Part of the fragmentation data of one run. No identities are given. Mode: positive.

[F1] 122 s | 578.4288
mz | height (%)
:--- | :---
97.024 | 4
114.090 | 5
124.113 | 8
127.037 | 4
145.050 | 7
147.115 | 9
159.118 | 7
161.133 | 28
162.133 | 4
173.131 | 4
255.210 | 100
256.217 | 19
273.220 | 10
305.161 | 4
349.184 | 8
393.206 | 6
435.268 | 14
436.275 | 7
437.238 | 8
560.397 | 43
561.395 | 17
576.389 | 6

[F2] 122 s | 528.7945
mz | height (%)
:--- | :---
97.027 | 23
97.066 | 19
109.102 | 16
110.067 | 15
115.032 | 15
121.102 | 17
124.113 | 28
125.096 | 16
127.034 | 19
133.050 | 16
145.047 | 26
159.114 | 17
161.133 | 100
255.210 | 30
265.086 | 15
266.070 | 13
416.352 | 70
417.362 | 43
457.198 | 28
457.709 | 20
479.133 | 23
520.274 | 20

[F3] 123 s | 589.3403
mz | height (%)
:--- | :---
89.059 | 66
111.042 | 44
199.096 | 34
217.108 | 78
243.130 | 43
261.132 | 58
287.154 | 28
305.157 | 87
314.156 | 39
331.175 | 36
349.181 | 62
393.211 | 50
419.230 | 30
437.227 | 49
481.261 | 28
482.273 | 35
483.262 | 31
508.250 | 33
558.014 | 52
586.316 | 53
586.805 | 100
587.309 | 51

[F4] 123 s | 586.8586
mz | height (%)
:--- | :---
89.056 | 22
111.042 | 14
133.079 | 17
182.073 | 15
195.126 | 15
217.106 | 47
243.125 | 15
261.129 | 39
287.148 | 14
305.159 | 37
331.181 | 14
349.181 | 34
393.212 | 54
393.980 | 16
437.233 | 43
459.229 | 15
475.995 | 26
481.267 | 15
525.282 | 13
558.023 | 100
559.014 | 24
564.797 | 19

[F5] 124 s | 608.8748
mz | height (%)
:--- | :---
89.060 | 6
111.043 | 5
113.056 | 6
133.085 | 20
177.113 | 5
178.088 | 5
180.103 | 6
207.054 | 5
217.103 | 10
261.131 | 6
305.158 | 10
343.167 | 13
344.173 | 16
345.179 | 78
393.213 | 5
437.233 | 8
470.265 | 100
471.262 | 15
481.268 | 8
486.262 | 60
487.261 | 12
565.281 | 5

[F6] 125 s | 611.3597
mz | height (%)
:--- | :---
89.061 | 3
133.084 | 4
142.084 | 4
166.086 | 9
180.099 | 4
305.154 | 7
343.164 | 6
344.175 | 4
345.181 | 75
346.184 | 18
393.211 | 8
470.265 | 100
471.266 | 22
472.273 | 4
481.264 | 5
486.259 | 60
487.264 | 21
488.265 | 3
608.314 | 4
608.819 | 9
609.322 | 5

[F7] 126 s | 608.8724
mz | height (%)
:--- | :---
95.050 | 6
111.039 | 5
133.085 | 7
142.086 | 7
166.088 | 5
177.109 | 4
180.103 | 7
217.106 | 6
305.156 | 6
343.172 | 7
344.176 | 5
345.180 | 83
346.186 | 12
349.180 | 5
393.208 | 9
437.233 | 9
470.264 | 100
471.263 | 16
481.266 | 11
486.261 | 60
487.264 | 14
548.279 | 4

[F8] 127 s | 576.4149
mz | height (%)
:--- | :---
93.070 | 4
97.105 | 4
112.114 | 10
130.058 | 4
133.098 | 6
135.119 | 7
142.122 | 5
145.050 | 8
145.098 | 5
147.116 | 15
161.130 | 20
162.123 | 4
173.135 | 7
182.155 | 4
255.211 | 100
256.212 | 14
273.219 | 9
396.331 | 10
414.340 | 7
415.339 | 8
435.234 | 4
435.276 | 13

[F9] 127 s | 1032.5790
mz | height (%)
:--- | :---
111.045 | 56
145.051 | 90
155.071 | 100
201.059 | 74
273.225 | 69
396.333 | 66
414.330 | 69
415.345 | 64
574.145 | 56
576.387 | 74
622.034 | 97
1029.532 | 72

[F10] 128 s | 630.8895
mz | height (%)
:--- | :---
89.059 | 38
111.043 | 35
129.098 | 34
133.085 | 92
155.070 | 31
177.113 | 33
195.122 | 42
217.111 | 42
243.133 | 54
261.134 | 100
287.147 | 34
305.156 | 96
306.164 | 38
308.169 | 37
349.180 | 89
393.206 | 83
394.221 | 33
419.215 | 37
437.240 | 96
481.262 | 92
565.291 | 32
608.825 | 36

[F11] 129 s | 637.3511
mz | height (%)
:--- | :---
343.166 | 36
344.174 | 100
345.177 | 22
346.176 | 3
469.259 | 14
470.265 | 5
512.243 | 11
513.243 | 5

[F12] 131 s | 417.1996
mz | height (%)
:--- | :---
107.049 | 53
108.052 | 4
130.064 | 22
144.081 | 4
146.060 | 16
188.071 | 100
189.074 | 11
200.070 | 3
234.092 | 17
235.097 | 4
248.108 | 3
294.113 | 33
295.116 | 6

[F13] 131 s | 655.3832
mz | height (%)
:--- | :---
89.058 | 25
133.083 | 88
173.076 | 33
177.110 | 41
195.126 | 52
258.151 | 23
261.134 | 49
287.146 | 29
305.159 | 92
349.195 | 60
351.092 | 23
393.207 | 67
437.232 | 100
438.250 | 44
481.262 | 40
609.314 | 29
622.039 | 23
652.340 | 67
652.844 | 74
653.272 | 32
653.348 | 68
653.843 | 32

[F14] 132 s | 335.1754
mz | height (%)
:--- | :---
189.106 | 4
212.105 | 13
213.104 | 6
214.079 | 5
214.119 | 7
215.126 | 4
226.073 | 12
227.082 | 4
227.120 | 4
228.090 | 7
229.099 | 5
229.134 | 32
230.132 | 5
240.094 | 9
241.100 | 19
242.103 | 5
243.111 | 4
255.114 | 6
257.129 | 100
258.132 | 23
285.125 | 7
303.135 | 5

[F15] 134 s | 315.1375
mz | height (%)
:--- | :---
103.054 | 6
105.069 | 23
107.048 | 27
115.057 | 7
121.065 | 5
123.044 | 38
124.048 | 5
133.065 | 100
134.068 | 19
145.064 | 47
146.067 | 5
147.046 | 9
149.061 | 24
159.082 | 5
161.060 | 23
177.057 | 6
233.100 | 9
236.085 | 5
251.107 | 6
261.098 | 5
264.080 | 6
279.101 | 11

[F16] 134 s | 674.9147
mz | height (%)
:--- | :---
99.047 | 31
133.087 | 70
177.117 | 39
199.098 | 32
236.126 | 69
243.120 | 26
261.128 | 71
284.123 | 28
305.154 | 49
306.164 | 33
331.173 | 29
334.209 | 30
349.183 | 40
357.146 | 45
371.228 | 37
375.199 | 51
393.210 | 89
437.239 | 100
481.253 | 67
482.265 | 29
525.295 | 58
569.314 | 27

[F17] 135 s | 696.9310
mz | height (%)
:--- | :---
111.046 | 30
133.085 | 77
155.072 | 36
173.078 | 27
177.110 | 38
236.132 | 36
243.128 | 31
244.095 | 27
261.134 | 64
262.131 | 25
271.104 | 45
287.148 | 29
305.163 | 77
331.176 | 34
349.186 | 86
393.212 | 69
437.241 | 45
438.238 | 28
481.262 | 100
482.264 | 48
525.288 | 47
565.288 | 34

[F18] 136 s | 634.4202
mz | height (%)
:--- | :---
109.100 | 3
131.084 | 6
140.106 | 3
145.101 | 3
147.118 | 4
149.095 | 15
157.101 | 7
159.117 | 5
163.113 | 7
253.196 | 52
254.198 | 10
271.205 | 18
272.210 | 5
433.259 | 14
545.348 | 18
546.347 | 7
556.364 | 8
574.373 | 100
575.376 | 39
576.383 | 8
616.384 | 9
617.392 | 4

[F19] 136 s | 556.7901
mz | height (%)
:--- | :---
121.101 | 11
131.086 | 15
133.100 | 10
145.049 | 13
147.115 | 14
149.095 | 44
157.100 | 20
159.116 | 8
163.112 | 14
253.195 | 42
254.202 | 10
271.207 | 10
412.317 | 11
456.199 | 38
456.702 | 18
472.341 | 9
479.138 | 13
517.749 | 12
518.253 | 12
526.757 | 100
527.260 | 57
527.758 | 24

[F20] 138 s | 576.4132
mz | height (%)
:--- | :---
109.100 | 6
114.091 | 11
121.100 | 6
124.112 | 6
126.127 | 11
133.101 | 7
145.101 | 6
147.117 | 13
157.101 | 28
159.116 | 11
171.116 | 6
197.133 | 4
253.196 | 100
254.199 | 19
271.206 | 20
272.210 | 5
396.327 | 5
433.259 | 5
558.379 | 87
559.382 | 32
560.384 | 6

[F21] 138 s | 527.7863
mz | height (%)
:--- | :---
115.038 | 9
124.111 | 8
126.127 | 12
127.039 | 10
145.049 | 16
147.117 | 12
157.101 | 24
159.116 | 10
253.195 | 39
254.199 | 9
396.328 | 8
414.338 | 50
415.340 | 13
446.740 | 9
456.199 | 51
456.700 | 18
461.745 | 22
462.246 | 10
479.140 | 19
518.760 | 100
519.259 | 68
519.762 | 25

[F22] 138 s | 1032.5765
mz | height (%)
:--- | :---
115.037 | 5
127.039 | 5
133.050 | 4
145.049 | 20
163.060 | 17
253.196 | 23
254.199 | 5
271.206 | 11
295.104 | 9
325.114 | 7
396.326 | 56
397.329 | 14
414.336 | 100
415.340 | 27
576.390 | 40
577.393 | 15
870.483 | 7
900.493 | 8
901.497 | 4
1014.528 | 7

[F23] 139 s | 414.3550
mz | height (%)
:--- | :---
109.101 | 8
114.090 | 10
121.100 | 11
126.127 | 16
133.100 | 13
145.101 | 15
147.116 | 22
151.111 | 9
157.101 | 43
159.117 | 26
171.118 | 12
175.112 | 24
185.131 | 9
197.133 | 11
211.148 | 8
253.195 | 100
254.199 | 23
271.206 | 77
272.209 | 14
273.220 | 8
396.326 | 100
397.330 | 29

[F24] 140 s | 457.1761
mz | height (%)
:--- | :---
85.027 | 12
97.028 | 33
109.030 | 13
115.039 | 26
127.039 | 31
133.050 | 11
145.049 | 61
157.064 | 10
163.031 | 4
185.059 | 21
223.061 | 5
229.050 | 100
230.056 | 26
234.988 | 4
241.070 | 12
255.222 | 5
259.082 | 6
271.136 | 3
273.218 | 4
295.098 | 5
394.199 | 5
414.344 | 4

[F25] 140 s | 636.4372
mz | height (%)
:--- | :---
131.085 | 3
149.095 | 12
161.132 | 8
163.112 | 6
255.211 | 45
256.214 | 9
273.222 | 7
435.275 | 29
436.278 | 8
547.363 | 18
548.366 | 6
558.379 | 7
559.376 | 3
576.390 | 100
577.393 | 35
578.396 | 7
618.400 | 11
619.405 | 4

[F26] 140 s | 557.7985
mz | height (%)
:--- | :---
131.085 | 6
145.049 | 3
149.096 | 13
161.132 | 12
163.112 | 6
255.211 | 7
273.222 | 3
414.338 | 6
457.207 | 59
457.709 | 26
458.210 | 9
474.358 | 4
479.139 | 3
513.251 | 6
518.759 | 10
519.255 | 12
519.757 | 6
527.765 | 100
528.266 | 53
528.768 | 20
529.268 | 5
548.771 | 5

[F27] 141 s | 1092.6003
mz | height (%)
:--- | :---
145.049 | 8
149.096 | 5
163.060 | 8
255.212 | 8
273.223 | 9
295.104 | 3
385.311 | 3
414.337 | 3
636.409 | 3
1003.508 | 3
1032.533 | 100
1033.537 | 52
1034.541 | 18
1035.539 | 4
1074.545 | 4

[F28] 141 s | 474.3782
mz | height (%)
:--- | :---
131.085 | 6
140.106 | 4
147.117 | 7
149.096 | 20
159.117 | 4
161.133 | 31
162.132 | 8
163.111 | 9
255.212 | 28
256.216 | 5
273.222 | 100
274.225 | 21
357.276 | 3
385.311 | 23
386.313 | 7
396.325 | 12
397.322 | 5
414.337 | 93
415.340 | 27
416.343 | 3
456.348 | 10
457.352 | 3

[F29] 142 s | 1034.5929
mz | height (%)
:--- | :---
115.038 | 8
127.039 | 8
133.049 | 7
145.049 | 23
163.060 | 24
255.211 | 22
273.222 | 24
295.104 | 10
325.113 | 10
398.342 | 25
416.353 | 100
417.356 | 27
435.275 | 16
578.406 | 44
579.410 | 15
1016.544 | 9

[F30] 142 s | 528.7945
mz | height (%)
:--- | :---
97.028 | 9
124.112 | 9
126.127 | 10
127.038 | 8
145.050 | 17
147.117 | 9
161.132 | 39
255.212 | 25
273.222 | 7
358.173 | 10
416.353 | 62
417.356 | 19
447.745 | 9
457.207 | 88
457.709 | 40
458.210 | 12
462.753 | 16
463.255 | 8
479.138 | 13
519.767 | 100
520.267 | 69
520.768 | 25

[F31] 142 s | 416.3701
mz | height (%)
:--- | :---
107.085 | 5
114.091 | 8
124.111 | 8
126.127 | 10
133.101 | 5
135.116 | 5
145.101 | 7
147.117 | 17
149.132 | 4
159.117 | 12
161.132 | 100
162.135 | 13
163.112 | 5
173.133 | 8
199.149 | 4
255.211 | 74
256.214 | 13
273.221 | 95
274.225 | 17
398.341 | 87
399.345 | 24
400.345 | 4

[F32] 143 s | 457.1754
mz | height (%)
:--- | :---
85.027 | 43
91.036 | 8
97.028 | 62
98.031 | 4
99.043 | 7
109.028 | 18
115.038 | 62
116.042 | 5
127.039 | 70
128.041 | 5
133.049 | 19
145.049 | 100
146.056 | 5
163.059 | 14
193.050 | 5
199.076 | 9
223.061 | 9
241.070 | 15
259.082 | 9
295.102 | 6

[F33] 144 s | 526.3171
mz | height (%)
:--- | :---
97.028 | 9
114.090 | 8
115.039 | 12
126.127 | 10
127.038 | 14
145.049 | 24
147.116 | 12
161.132 | 41
255.211 | 35
273.222 | 9
398.343 | 8
416.352 | 88
417.355 | 27
447.747 | 8
453.745 | 8
457.206 | 99
457.708 | 37
462.752 | 18
479.137 | 15
519.766 | 100
520.267 | 63
520.766 | 17

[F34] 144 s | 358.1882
mz | height (%)
:--- | :---
97.028 | 27
98.975 | 22
133.100 | 20
145.100 | 14
147.115 | 32
158.997 | 21
161.013 | 14
161.132 | 81
162.135 | 20
170.995 | 18
173.132 | 32
177.007 | 27
189.008 | 22
191.038 | 17
201.008 | 41
207.018 | 16
219.017 | 57
237.028 | 100
255.212 | 45
261.029 | 26
273.222 | 23
279.039 | 41

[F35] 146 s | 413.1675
mz | height (%)
:--- | :---
107.048 | 16
145.100 | 4
146.060 | 3
147.115 | 5
159.113 | 4
161.133 | 22
248.107 | 8
252.106 | 5
255.211 | 16
261.102 | 17
262.109 | 5
273.223 | 22
294.113 | 5
367.145 | 100
368.148 | 30
369.155 | 6
398.342 | 19

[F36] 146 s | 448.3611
mz | height (%)
:--- | :---
156.103 | 4
159.117 | 4
161.133 | 18
255.212 | 13
273.222 | 38
274.224 | 8
383.294 | 8
412.320 | 4
430.332 | 100
431.335 | 27
432.341 | 5

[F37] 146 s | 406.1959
mz | height (%)
:--- | :---
107.054 | 6
144.047 | 5
161.137 | 6
167.091 | 4
195.056 | 5
246.083 | 4
261.103 | 100
262.107 | 18
289.102 | 12
317.134 | 7
320.178 | 4
337.205 | 11
339.216 | 8
357.241 | 4
360.168 | 5
370.186 | 5
390.217 | 6
404.200 | 5

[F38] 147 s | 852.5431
mz | height (%)
:--- | :---
133.087 | 68
144.077 | 59
177.111 | 66
303.137 | 100
398.335 | 62
403.193 | 80
622.021 | 68
850.426 | 67
850.955 | 57

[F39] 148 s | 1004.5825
mz | height (%)
:--- | :---
97.068 | 20
127.028 | 19
129.102 | 25
151.115 | 21
194.097 | 17
238.099 | 18
249.128 | 18
255.195 | 18
255.219 | 18
273.245 | 21
313.060 | 17
327.128 | 23
387.265 | 17
398.338 | 28
416.350 | 100
417.352 | 25
452.194 | 17
578.279 | 19
578.408 | 34
783.317 | 19
986.533 | 22

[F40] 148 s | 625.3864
mz | height (%)
:--- | :---
301.154 | 3
343.164 | 4
344.173 | 12
393.972 | 4
455.988 | 3
468.249 | 24
469.253 | 8
475.994 | 4
477.992 | 6
540.007 | 15
541.010 | 4
558.016 | 5
593.334 | 14
594.336 | 5
622.029 | 100
623.031 | 34

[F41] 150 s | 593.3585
mz | height (%)
:--- | :---
343.165 | 51
344.173 | 100
345.176 | 22
468.249 | 18
469.254 | 16
470.261 | 5

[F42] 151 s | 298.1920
mz | height (%)
:--- | :---
124.074 | 16
126.091 | 27
136.076 | 14
152.071 | 20
160.075 | 9
166.087 | 50
178.087 | 25
180.102 | 27
198.114 | 10
211.123 | 37
212.131 | 36
213.139 | 42
225.140 | 37
226.146 | 23
227.153 | 9
269.132 | 11
270.139 | 15
271.146 | 26
272.154 | 28
273.156 | 11
285.162 | 100
286.164 | 20

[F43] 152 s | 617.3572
mz | height (%)
:--- | :---
148.073 | 20
158.095 | 9
190.084 | 44
202.085 | 76
203.086 | 11
281.162 | 13
313.153 | 10
315.167 | 39
316.172 | 9
323.173 | 9
325.151 | 10
327.168 | 41
345.181 | 13
367.164 | 36
368.163 | 9
401.136 | 11
470.266 | 13
492.246 | 100
493.252 | 29
508.215 | 11
540.011 | 9
595.349 | 15

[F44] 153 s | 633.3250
mz | height (%)
:--- | :---
126.092 | 7
181.053 | 7
345.180 | 14
346.181 | 8
383.128 | 54
399.098 | 8
401.139 | 95
402.140 | 34
403.134 | 8
424.151 | 6
470.266 | 40
471.260 | 13
508.210 | 100
509.216 | 23
510.219 | 7
524.180 | 11
526.225 | 20
527.228 | 11
576.385 | 8
595.349 | 32
596.356 | 20
622.030 | 24

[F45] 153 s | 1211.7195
mz | height (%)
:--- | :---
141.050 | 4
168.071 | 5
173.083 | 5
293.130 | 4
315.167 | 5
327.153 | 4
353.143 | 6
428.193 | 4
470.273 | 5
492.249 | 17
595.347 | 37
596.351 | 10
615.314 | 4
617.331 | 100
618.333 | 44
619.340 | 9
622.036 | 7
633.298 | 6
1008.714 | 4
1210.198 | 4

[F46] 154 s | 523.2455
mz | height (%)
:--- | :---
107.049 | 39
188.071 | 10
213.091 | 5
236.108 | 37
237.113 | 5
252.102 | 8
271.143 | 7
272.153 | 17
273.157 | 4
294.113 | 100
295.115 | 19
311.136 | 3
340.132 | 4
396.233 | 4
400.154 | 30
401.158 | 9

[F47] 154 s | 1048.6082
mz | height (%)
:--- | :---
155.070 | 52
163.057 | 90
272.053 | 52
295.092 | 53
313.056 | 65
325.107 | 60
380.149 | 57
430.373 | 100
489.129 | 50
665.148 | 55
740.253 | 50
982.929 | 56
1046.335 | 65

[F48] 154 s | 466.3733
mz | height (%)
:--- | :---
121.062 | 7
144.079 | 8
156.099 | 14
161.136 | 13
172.075 | 7
178.042 | 6
239.082 | 7
255.206 | 18
265.070 | 6
273.221 | 23
274.228 | 12
308.119 | 6
315.087 | 6
356.118 | 6
383.294 | 15
384.302 | 8
412.320 | 7
430.260 | 9
430.332 | 100
431.339 | 31
448.341 | 16
464.204 | 7

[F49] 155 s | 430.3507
mz | height (%)
:--- | :---
100.076 | 12
110.059 | 4
121.100 | 4
128.070 | 100
129.071 | 7
140.107 | 11
147.118 | 6
156.102 | 8
159.116 | 7
161.133 | 19
162.137 | 5
173.134 | 5
255.210 | 18
273.223 | 13
274.224 | 8
412.319 | 6

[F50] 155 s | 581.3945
mz | height (%)
:--- | :---
129.101 | 9
136.073 | 15
145.100 | 5
152.103 | 11
154.060 | 7
162.133 | 8
164.073 | 7
255.210 | 13
274.111 | 5
275.099 | 7
330.199 | 6
331.154 | 10
331.201 | 40
400.243 | 5
435.271 | 6
456.285 | 100
457.296 | 19
560.394 | 5
578.405 | 54
579.269 | 6
579.347 | 8
579.411 | 52

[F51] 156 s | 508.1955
mz | height (%)
:--- | :---
175.040 | 4
213.067 | 6
227.077 | 9
229.067 | 6
251.090 | 4
255.077 | 11
263.046 | 6
263.083 | 9
264.085 | 7
279.081 | 7
281.086 | 13
291.080 | 25
292.080 | 6
299.104 | 36
309.087 | 100
310.091 | 18
327.098 | 27
328.101 | 4
444.148 | 5
462.170 | 6
490.159 | 10
491.163 | 6

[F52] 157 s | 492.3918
mz | height (%)
:--- | :---
109.065 | 7
146.092 | 11
147.118 | 12
156.087 | 13
161.133 | 13
175.149 | 10
181.105 | 8
255.208 | 12
281.228 | 13
299.236 | 21
300.237 | 13
317.218 | 9
317.244 | 16
318.246 | 8
396.332 | 22
414.339 | 73
415.335 | 16
427.329 | 16
432.232 | 9
474.356 | 100
475.364 | 35
476.366 | 9

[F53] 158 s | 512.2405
mz | height (%)
:--- | :---
105.065 | 5
107.049 | 11
133.063 | 4
157.108 | 4
177.080 | 5
180.096 | 4
250.119 | 8
251.121 | 4
255.208 | 5
261.102 | 10
287.139 | 6
289.104 | 6
315.055 | 5
347.095 | 4
367.145 | 100
368.150 | 38
369.154 | 7
374.063 | 4
395.144 | 13
396.146 | 5
416.360 | 5
466.214 | 7

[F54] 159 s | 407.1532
mz | height (%)
:--- | :---
258.032 | 19
260.030 | 4
286.027 | 100
287.031 | 15
288.025 | 26
318.054 | 16
319.056 | 3
320.052 | 4

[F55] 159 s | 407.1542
mz | height (%)
:--- | :---
258.032 | 21
260.029 | 6
286.027 | 100
287.031 | 14
288.024 | 26
318.052 | 16
320.051 | 4

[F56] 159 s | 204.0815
mz | height (%)
:--- | :---
125.040 | 13
126.041 | 16
132.059 | 15
139.054 | 55
140.055 | 23
152.062 | 30
153.056 | 17
161.014 | 15
166.063 | 54
167.074 | 100
168.058 | 33
168.074 | 46
175.031 | 33
188.032 | 17
189.012 | 39
194.059 | 17
195.067 | 37
196.078 | 18
200.025 | 16
200.066 | 22
201.020 | 13
202.020 | 16

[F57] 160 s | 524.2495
mz | height (%)
:--- | :---
107.048 | 78
149.061 | 10
151.038 | 5
165.056 | 11
188.070 | 34
213.102 | 6
219.064 | 9
232.099 | 5
234.087 | 7
236.107 | 57
252.100 | 10
273.159 | 35
294.114 | 100
295.118 | 18
301.107 | 7
311.141 | 13
340.128 | 7
398.247 | 31
399.246 | 14
400.153 | 47
401.159 | 10
401.188 | 13

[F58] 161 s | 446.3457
mz | height (%)
:--- | :---
100.075 | 3
128.070 | 7
156.102 | 4
161.133 | 11
255.211 | 5
271.207 | 14
273.221 | 10
325.155 | 10
428.317 | 100
429.320 | 28
430.332 | 61
431.335 | 12

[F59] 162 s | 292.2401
mz | height (%)
:--- | :---
107.071 | 8
108.080 | 12
120.080 | 18
121.084 | 8
160.111 | 4
163.133 | 20
164.141 | 4
166.087 | 3
168.101 | 8
176.143 | 15
190.160 | 4
246.220 | 29
247.225 | 5
274.217 | 100
275.219 | 23

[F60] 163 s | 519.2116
mz | height (%)
:--- | :---
107.049 | 21
120.080 | 5
123.046 | 5
149.097 | 5
163.037 | 6
181.104 | 6
261.105 | 11
294.114 | 5
301.155 | 7
354.150 | 15
367.145 | 18
368.155 | 12
374.180 | 6
382.159 | 6
400.154 | 15
413.147 | 7
473.123 | 6
473.184 | 100
474.153 | 5
474.187 | 20
475.195 | 10
502.213 | 5

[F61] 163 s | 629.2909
mz | height (%)
:--- | :---
107.048 | 41
180.099 | 5
205.098 | 7
236.108 | 21
294.113 | 74
295.118 | 14
303.169 | 5
311.099 | 5
311.139 | 17
312.145 | 9
340.135 | 6
342.147 | 28
343.155 | 13
346.148 | 4
400.154 | 100
401.156 | 26
417.182 | 27
506.199 | 44
507.199 | 18
523.223 | 5
569.098 | 4
627.294 | 5

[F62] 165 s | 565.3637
mz | height (%)
:--- | :---
133.064 | 16
151.039 | 15
181.051 | 16
246.048 | 9
255.148 | 16
287.177 | 12
299.173 | 10
300.181 | 20
301.182 | 10
315.171 | 100
316.177 | 31
412.264 | 13
422.244 | 69
423.250 | 47
424.253 | 19
440.256 | 15
441.259 | 36
547.326 | 20
548.335 | 14
563.310 | 11
563.337 | 11
563.373 | 13

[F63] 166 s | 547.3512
mz | height (%)
:--- | :---
126.091 | 4
225.138 | 5
255.150 | 4
271.144 | 10
272.152 | 31
273.153 | 5
297.161 | 32
298.168 | 100
299.172 | 19
420.230 | 4
422.243 | 52
423.248 | 23
424.251 | 3

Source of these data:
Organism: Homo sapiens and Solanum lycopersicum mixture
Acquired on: maXis
Serum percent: 0
Material: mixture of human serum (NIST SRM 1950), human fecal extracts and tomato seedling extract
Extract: 70/30 methanol/water, SPE Oasis HLB
Title: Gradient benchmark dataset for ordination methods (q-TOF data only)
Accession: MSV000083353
